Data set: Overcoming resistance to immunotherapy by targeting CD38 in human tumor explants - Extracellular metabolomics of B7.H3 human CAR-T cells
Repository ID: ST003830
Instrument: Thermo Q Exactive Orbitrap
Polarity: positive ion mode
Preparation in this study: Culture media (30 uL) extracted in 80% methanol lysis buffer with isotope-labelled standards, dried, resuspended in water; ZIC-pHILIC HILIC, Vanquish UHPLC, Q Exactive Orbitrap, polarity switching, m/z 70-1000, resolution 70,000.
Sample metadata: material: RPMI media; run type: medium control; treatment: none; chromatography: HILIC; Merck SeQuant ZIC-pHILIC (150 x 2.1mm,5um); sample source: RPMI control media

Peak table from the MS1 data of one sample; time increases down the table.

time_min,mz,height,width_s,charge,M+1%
7.62,137.060,1.7e6,14,-,-
7.62,256.107,1.0e6,16,-,-
7.62,107.049,9.5e5,13,-,-
7.62,95.049,7.6e5,10,-,-
7.62,303.082,6.0e5,13,-,-
7.62,77.039,4.6e5,13,-,-
7.64,191.105,2.5e6,12,-,-
7.64,127.076,1.6e6,14,-,-
7.64,206.081,9.6e5,13,-,-
7.64,144.096,7.1e5,15,-,-
7.64,160.076,5.2e5,15,-,-
7.64,286.104,4.7e5,23,-,-
7.64,173.082,4.7e5,15,-,-
7.64,109.065,3.7e5,15,-,-
7.66,150.076,3.2e6,16,-,-
7.66,120.053,2.1e6,14,-,-
7.66,258.098,1.6e6,16,-,-
7.66,126.103,1.6e6,14,-,-
7.66,156.074,1.5e6,12,-,-
7.66,165.047,8.3e5,9,-,-
7.66,576.133,8.2e5,18,-,-
7.66,103.054,7.4e5,14,-,-
7.66,182.068,7.2e5,13,-,-
7.66,182.097,5.9e5,9,-,-
7.66,242.150,5.1e5,20,-,-
7.66,113.071,3.9e5,69,-,-
7.66,288.203,3.8e5,20,-,-
7.68,171.090,1.2e6,18,-,-
7.68,200.201,7.4e5,66,-,-
7.68,140.082,5.8e5,23,-,-
7.68,381.137,5.8e5,21,-,-
7.68,577.127,4.8e5,13,-,-
7.68,249.091,4.6e5,12,-,-
7.70,171.077,2.5e6,15,-,-
7.70,100.076,1.4e6,13,-,-
7.70,115.050,5.5e5,16,-,-
7.70,279.159,4.1e5,22,-,-
7.72,273.108,1.3e6,28,1,13
7.72,194.085,1.3e6,67,-,-
7.72,228.196,1.1e6,66,-,-
7.72,153.066,7.3e5,17,-,-
7.72,367.050,6.7e5,21,-,-
7.72,182.145,4.1e5,7,-,-
7.72,265.081,3.8e5,21,-,-
7.72,230.066,3.7e5,36,-,-
7.74,231.098,2.9e6,70,-,-
7.74,133.061,7.5e5,15,-,-
7.74,123.079,7.0e5,20,-,-
7.74,146.981,5.9e5,28,-,-
7.74,168.139,5.2e5,63,-,-
7.74,420.213,4.3e5,14,-,-
7.74,171.149,4.3e5,28,-,-
7.75,190.108,2.0e6,68,-,-
7.75,112.087,1.3e6,5,-,-
7.75,170.082,1.1e6,5,-,-
7.75,152.082,7.6e5,17,-,-
7.75,122.071,5.3e5,25,-,-
7.75,339.130,5.2e5,38,-,-
7.75,180.069,3.7e5,12,-,-
7.77,88.076,1.2e6,68,-,-
7.77,200.103,1.1e6,14,-,-
7.77,128.107,5.3e5,78,-,-
7.81,309.129,2.2e6,6,-,-
7.81,291.119,1.2e6,12,-,-
7.81,162.057,1.0e6,10,-,-
7.81,246.124,1.0e6,28,-,-
7.81,162.104,9.8e5,16,-,-
7.81,215.103,9.1e5,15,-,-
7.83,124.087,3.5e6,61,-,-
7.83,161.092,3.2e6,13,1,13
7.83,187.072,2.0e6,25,-,-
7.83,144.066,1.4e6,26,-,-
7.83,144.982,1.2e6,36,-,-
7.83,123.055,7.8e5,67,-,-
7.83,153.114,7.7e5,18,-,-
7.83,169.061,6.0e5,16,-,-
7.83,102.091,5.9e5,16,-,-
7.83,138.055,4.0e5,36,-,-
7.83,201.051,3.9e5,10,-,-
7.85,141.066,2.2e6,21,-,-
7.85,163.110,1.8e6,13,-,-
7.85,236.014,1.6e6,38,-,-
7.85,170.082,1.5e6,5,-,-
7.85,137.071,1.2e6,33,-,-
7.85,158.154,8.4e5,64,-,-
7.85,204.160,6.2e5,12,-,-
7.85,152.071,4.9e5,13,-,-
7.85,136.087,4.6e5,16,-,-
7.85,206.045,4.6e5,13,-,-
7.87,367.098,1.3e6,12,-,-
7.87,350.162,1.0e6,10,-,-
7.87,229.093,8.7e5,13,-,-
7.87,265.129,7.5e5,17,-,-
7.87,218.085,6.4e5,26,-,-
7.87,198.076,5.0e5,26,-,-
7.87,155.107,3.9e5,62,-,-
7.87,260.197,3.6e5,21,-,-
7.89,251.075,8.9e5,10,-,-
7.89,162.169,7.6e5,13,-,-
7.89,162.059,6.7e5,7,-,-
7.89,308.113,6.4e5,12,-,-
7.89,162.124,6.2e5,10,-,-
7.89,212.067,5.7e5,16,-,-
7.89,156.066,4.8e5,33,-,-
7.89,177.087,4.3e5,25,-,-
7.89,144.139,3.7e5,69,-,-
7.91,162.099,5.9e5,12,-,-
7.91,206.103,5.6e5,20,-,-
7.91,164.092,4.7e5,35,-,-
7.91,205.097,3.7e5,29,-,-
7.91,208.093,3.7e5,12,-,-
7.93,451.173,2.5e6,10,1,16
7.93,259.140,1.8e6,15,-,-
7.93,89.035,1.7e6,13,-,-
7.93,155.082,1.4e6,29,-,-
7.93,239.114,9.6e5,15,-,-
7.93,274.140,8.7e5,20,-,-
7.93,245.113,8.3e5,17,-,-
7.93,244.093,7.9e5,28,-,-
7.93,218.114,6.7e5,21,-,-
7.93,112.112,4.9e5,39,-,-
7.93,573.054,4.7e5,16,-,-
7.93,257.027,4.5e5,12,-,-
7.93,260.124,4.2e5,30,-,-
7.93,264.121,4.0e5,16,-,-
7.95,550.195,1.0e6,13,1,31
7.95,294.155,5.7e5,36,-,-
7.95,385.004,5.1e5,20,-,-
7.95,356.088,4.8e5,13,-,-
7.97,230.150,6.9e5,16,-,-
7.97,450.177,5.7e5,12,-,-
7.97,489.125,4.8e5,18,-,-
7.97,221.113,4.0e5,26,-,-
7.99,495.076,1.4e6,17,-,-
7.99,202.071,1.3e6,22,-,-
7.99,175.114,8.8e5,14,-,-
7.99,166.071,5.3e5,30,-,-
7.99,277.089,4.4e5,12,-,-
7.99,488.179,4.3e5,13,-,-
7.99,168.066,4.0e5,40,-,-
8.00,204.087,3.2e6,15,1,6
8.00,579.152,1.8e6,13,1,19
8.00,85.029,1.7e6,15,-,-
8.00,127.039,1.4e6,17,-,-
8.00,413.084,1.1e6,15,-,-
8.00,368.136,9.3e5,14,-,-
8.00,244.079,6.4e5,15,-,-
8.00,261.121,5.8e5,20,-,-
8.00,595.126,5.5e5,10,-,-
8.00,394.083,4.2e5,20,-,-
8.00,191.103,3.8e5,20,-,-
8.02,234.077,3.5e6,25,1,10
8.02,145.050,2.1e6,15,-,-
8.02,578.156,9.6e5,10,-,-
8.02,307.026,8.4e5,18,-,-
8.02,157.097,7.2e5,18,-,-
8.02,198.097,4.1e5,10,-,-
8.02,594.129,3.5e5,6,-,-
8.04,385.150,3.3e6,14,-,-
8.04,197.090,2.1e6,16,-,-
8.04,406.080,1.5e6,14,-,-
8.04,216.098,1.3e6,10,-,-
8.04,129.102,1.3e6,14,-,-
8.04,202.217,1.2e6,152,-,-
8.04,156.102,1.1e6,16,-,-
8.04,490.121,9.0e5,17,1,23
8.04,273.119,7.3e5,17,-,-
8.04,192.102,5.6e5,17,-,-
8.04,211.012,4.4e5,12,-,-
8.04,97.029,4.1e5,14,-,-
8.04,574.197,3.8e5,14,-,-
8.04,297.078,3.6e5,12,-,-
8.06,185.092,2.3e6,40,-,-
8.06,176.105,1.4e6,13,-,-
8.06,302.071,1.2e6,21,-,-
8.06,494.080,6.6e5,17,-,-
8.06,462.153,6.4e5,17,-,-
8.06,163.060,5.2e5,14,-,-
8.06,243.098,4.9e5,18,-,-
8.06,202.180,4.9e5,79,-,-
8.06,115.087,4.6e5,15,-,-
8.06,207.098,4.5e5,12,-,-
8.06,216.113,4.1e5,35,-,-
8.06,376.102,4.0e5,9,-,-
8.08,147.023,2.7e6,17,-,-
8.08,155.045,2.5e6,14,-,-
8.08,472.184,9.7e5,10,-,-
8.08,469.080,6.7e5,14,-,-
8.08,175.098,6.0e5,14,-,-
8.08,382.152,4.7e5,16,-,-
8.08,165.051,4.6e5,22,-,-
8.08,290.160,3.6e5,18,-,-
8.10,287.081,2.3e6,10,1,10
8.10,332.096,1.6e6,12,1,27
8.10,310.113,1.4e6,15,-,-
8.10,258.109,1.0e6,13,-,-
8.10,188.092,5.9e5,13,-,-
8.10,262.129,5.6e5,48,-,-
8.10,366.150,3.8e5,8,-,-
8.10,232.093,3.7e5,12,-,-
